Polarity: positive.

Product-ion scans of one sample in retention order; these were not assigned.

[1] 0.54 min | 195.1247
strong (>30%): 89.058 195.123
medium (5-30%): 120.084 125.034 126.044 132.011 133.084 135.082 169.011 176.104 177.118 178.049 178.119 181.062 187.011 189.045
weak (<5%): 107.040 107.071 109.056 121.102 122.029 129.017 135.039 136.073 151.096 153.038 161.020 170.913 176.032 179.037 179.068 184.009 188.927

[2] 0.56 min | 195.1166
strong (>30%): 89.058 133.084 195.120
medium (5-30%): 85.026 97.061 107.069 109.064 121.060 136.048 138.030 151.075 151.094 154.929 160.049 164.118 172.947 177.109 178.066 181.052
weak (<5%): 98.973 127.076 133.060 146.072 146.993 151.030 152.041 152.944 176.069 179.021

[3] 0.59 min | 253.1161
strong (>30%): 235.108 253.119
medium (5-30%): 97.062 115.071 121.038 127.066 139.049 171.000 179.066 195.123 209.123 212.017 216.983 228.022 228.959 236.110 245.083
weak (<5%): 139.117 144.980 153.074 155.034 156.004 168.027 170.972 173.041 177.066 188.111 190.090 193.070 196.059 207.087 208.074 218.055 225.005 229.993 237.076

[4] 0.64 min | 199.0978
strong (>30%): 199.096
medium (5-30%): 89.020 95.050 99.049 99.082 101.034 102.050 110.067 111.029 115.073 117.068 122.981 123.080 127.054 135.081 137.063 139.074 140.049 144.063 150.057 153.958 155.069 158.967 163.081 167.060 176.970 179.046 181.094 182.085 183.076
weak (<5%): 107.090 112.074 113.057 180.002 184.056 194.057

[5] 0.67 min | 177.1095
strong (>30%): 141.092
medium (5-30%): 97.063 101.058 159.067 159.103 165.069
weak (<5%): 84.957 90.056 95.078 98.069 113.070 119.035 123.045 133.102 136.926 136.943 142.092 144.945 153.056 158.097 165.015

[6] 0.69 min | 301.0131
strong (>30%): 186.091 221.059
medium (5-30%): 108.066 116.075 151.042 157.087 185.081 204.031 216.070 219.043 222.063 223.056 224.059 278.119 283.115 301.017
weak (<5%): 84.042 102.086 107.056 107.083 123.032 127.075 140.040 158.088 167.018 169.071 187.092 211.034 220.044 223.081 226.065 228.996 233.038 270.128 299.074 299.151

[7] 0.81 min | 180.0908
strong (>30%): 171.086 180.090
medium (5-30%): 91.014 109.042 117.071 118.045 125.984 127.054 128.039 129.023 136.042 137.091 138.054 143.105 151.036 152.061 153.047 157.058 158.044 159.042 161.063 162.082 163.102 168.053 173.047 173.081 174.074
weak (<5%): 81.067 163.063 175.026

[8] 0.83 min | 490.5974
strong (>30%): 329.123 331.151
medium (5-30%): 130.051 136.067 143.097 149.060 155.037 162.082 169.014 183.104 184.141 187.104 189.045 193.109 199.059 217.074 219.087 245.037 248.050 258.084 305.072 313.129 321.099 331.101 332.143 333.090 339.031 349.102 354.117 357.146 381.765 392.141 407.162 418.055 455.189 475.988

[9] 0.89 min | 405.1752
strong (>30%): 199.063 245.069 263.079
medium (5-30%): 120.083 123.039 162.094 169.072 171.033 173.037 181.055 181.083 188.069 193.048 199.089 200.063 205.097 217.076 223.133 227.060 234.057 235.084 243.058 243.087 246.070 247.090 251.093 257.052 260.158 261.066 265.094 273.039 329.135 338.891 352.024 359.171 389.119

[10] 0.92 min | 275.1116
strong (>30%): 275.111
medium (5-30%): 90.054 96.995 99.045 125.079 127.106 147.049 147.930 151.111 153.089 159.036 180.090 194.066 195.080 196.124 199.051 208.892 216.157 219.066 231.062 240.046 241.097 257.035 258.174
weak (<5%): 113.059 149.061 191.048 201.016 206.070 217.032 222.990 232.124 233.043 256.171

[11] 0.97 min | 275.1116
strong (>30%): 275.109
medium (5-30%): 85.024 159.077 161.083 164.062 177.094 181.043 197.950 227.065 229.041 263.118
weak (<5%): 107.066 117.055 123.080 137.059 147.106 167.089 192.087 198.051 212.019 215.038 219.875 220.110 223.098 230.069 231.145 241.144 257.035 259.118 260.125

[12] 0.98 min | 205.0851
strong (>30%): 188.072 205.083
medium (5-30%): 146.061 147.041
weak (<5%): 79.051 109.063 113.054 118.063 123.077 141.087 142.095 144.079 145.083 147.086 159.101 160.109 162.106 167.035 169.097 170.060 171.033 172.991 177.088 178.049 179.005 189.069 189.127 191.092 203.054

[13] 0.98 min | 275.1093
strong (>30%): 275.109
medium (5-30%): 81.065 85.028 87.043 88.077 123.049 128.111 141.094 161.051 176.109 210.152 217.105 230.740 239.091 247.059 257.040 257.101 259.116 261.063 270.939
weak (<5%): 109.066 115.088 117.073 149.008 153.080 183.088 213.984 256.143

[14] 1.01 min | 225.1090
strong (>30%): 225.108
medium (5-30%): 114.089 114.948 131.975 142.987 144.967 159.947 166.057 169.054 179.010 181.986 183.143 195.065 196.133 197.046 214.024
weak (<5%): 129.069 137.085 169.122 181.050 183.115 215.080

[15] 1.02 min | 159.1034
strong (>30%): 97.064 141.091
medium (5-30%): 99.078 123.079 135.945 159.103
weak (<5%): 81.068 82.069 90.944 106.989 113.018 113.100 119.018 124.999 128.958 129.092 136.005 139.050 140.952

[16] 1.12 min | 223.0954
strong (>30%): 223.093
medium (5-30%): 133.099 137.096 195.135
weak (<5%): 78.993 95.079 116.985 151.915 154.843 158.119 159.077 164.106 169.081 170.988 179.040 181.978 192.013 196.047 199.035 203.029 204.047 205.082 207.055 211.027 213.044 215.062

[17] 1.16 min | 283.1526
strong (>30%): 283.151
medium (5-30%): 76.038 110.083 140.961 161.010 165.055 177.005 179.067 183.022 183.097 190.089 193.049 199.092 211.010 215.092 218.053 227.064 229.013 231.061 233.016 238.050 239.146 243.043 249.073 261.157 263.113 264.036 266.058 266.199 267.038 272.900 281.138

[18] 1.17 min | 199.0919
strong (>30%): 199.091
medium (5-30%): 91.010 99.005 99.044 103.077 106.998 107.084 111.076 128.953 129.986 141.933 142.034 143.187 146.963 154.094 155.108 158.958 162.941 169.045 170.086 181.088 183.102 187.057 189.993
weak (<5%): 141.957 153.081 159.948 163.074 176.979

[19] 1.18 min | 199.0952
strong (>30%): 199.095
medium (5-30%): 84.959 91.053 95.050 125.007 125.058 126.092 128.948 146.966 153.091 154.103 158.062 158.962 167.107 181.082 181.157 183.104 188.047
weak (<5%): 95.082 101.058 119.014 136.074 141.074 151.052 154.085 163.078 175.059 182.084 187.071 189.062

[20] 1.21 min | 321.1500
strong (>30%): 303.141 321.153
medium (5-30%): 139.044 142.084 169.033 176.044 193.048 207.066 215.111 220.151 231.035 233.059 234.062 248.918 261.041 261.072 275.028 282.057 301.130 304.146 309.340 319.023 319.136
weak (<5%): 174.998 205.077 213.064 227.032 253.064 267.005 274.021 305.098

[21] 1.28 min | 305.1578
strong (>30%): 305.158
medium (5-30%): 137.061 188.032 222.079 243.085 289.276 303.142
weak (<5%): 85.063 91.949 118.919 122.065 123.055 124.053 125.103 129.957 136.997 149.027 151.040 151.061 167.001 168.071 185.004 185.032 197.048 198.039 201.023 203.023 209.078 237.023 243.057 245.075 253.151 273.103 275.072 283.148 303.100

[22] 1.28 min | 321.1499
strong (>30%): 303.145 319.139 321.150
medium (5-30%): 149.060 157.990 158.994 164.919 173.013 175.976 179.144 181.016 188.034 195.120 210.998 211.075 232.033 249.071 257.107 276.132 277.139 280.170 283.030 301.066 301.180 311.110 319.075

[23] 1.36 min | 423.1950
strong (>30%): 223.095 225.106 291.088
medium (5-30%): 115.032 123.041 139.037 161.060 165.030 165.051 165.068 195.036 221.079 224.097 226.115 249.157 251.012 255.083 273.074 276.030 292.090 334.108 358.190 359.037 385.092
weak (<5%): 162.177 172.964 191.063 205.083 227.081 239.038 250.148 270.118 274.083 323.107 361.012 403.048

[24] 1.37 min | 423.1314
strong (>30%): 223.095 225.107 291.087
medium (5-30%): 123.041 139.038 224.097
weak (<5%): 113.011 120.059 140.042 145.052 147.051 165.056 166.089 189.093 194.973 195.100 205.086 207.062 207.080 212.096 215.065 220.068 225.068 226.116 230.062 244.067 249.148 257.102 265.110 269.045 273.080 279.069 292.092 294.197 327.183 421.190

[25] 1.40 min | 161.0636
strong (>30%): 161.065
medium (5-30%): 104.027 120.032 125.037 126.043 129.055 138.042 139.053 141.958 147.051 147.978 150.054
weak (<5%): 129.172 139.981 145.018 151.034

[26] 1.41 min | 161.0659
strong (>30%): 161.065
medium (5-30%): 98.037 126.046 138.039 140.042 142.020
weak (<5%): 100.083 100.940 107.941 110.014 112.959 118.995 126.007 134.942 139.050 142.058 145.014 147.040 149.061 152.053

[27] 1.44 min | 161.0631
strong (>30%): 161.065
medium (5-30%): 111.026 129.041 138.045 139.053 147.048
weak (<5%): 100.986 113.959 120.039 131.106 140.039 142.970 157.013 158.036

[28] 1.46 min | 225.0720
strong (>30%): 135.119 139.077 154.081 200.979 225.075
medium (5-30%): 95.044 97.987 99.079 120.090 125.082 126.058 143.959 150.022 151.041 151.072 154.133 155.971 159.042 159.122 171.118 179.071 181.066 184.970 223.097

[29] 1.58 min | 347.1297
strong (>30%): 185.083
medium (5-30%): 118.050 123.043 125.055 127.064 130.044 138.031 139.034 153.055 154.064 165.052 186.079 193.048 207.035 216.145 219.071 223.098 225.116 227.050 233.077 235.058 239.017 245.044 257.099 263.089 288.125 292.208 304.995 311.050 312.040 325.043 327.089
weak (<5%): 278.080 286.282

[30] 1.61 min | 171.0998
strong (>30%): 171.100
medium (5-30%): 85.027 94.037 99.045 107.084 108.027 112.046 115.039 125.093 126.030 130.004 141.054 142.059 143.114 152.041 153.091 159.059 165.010
weak (<5%): 143.046
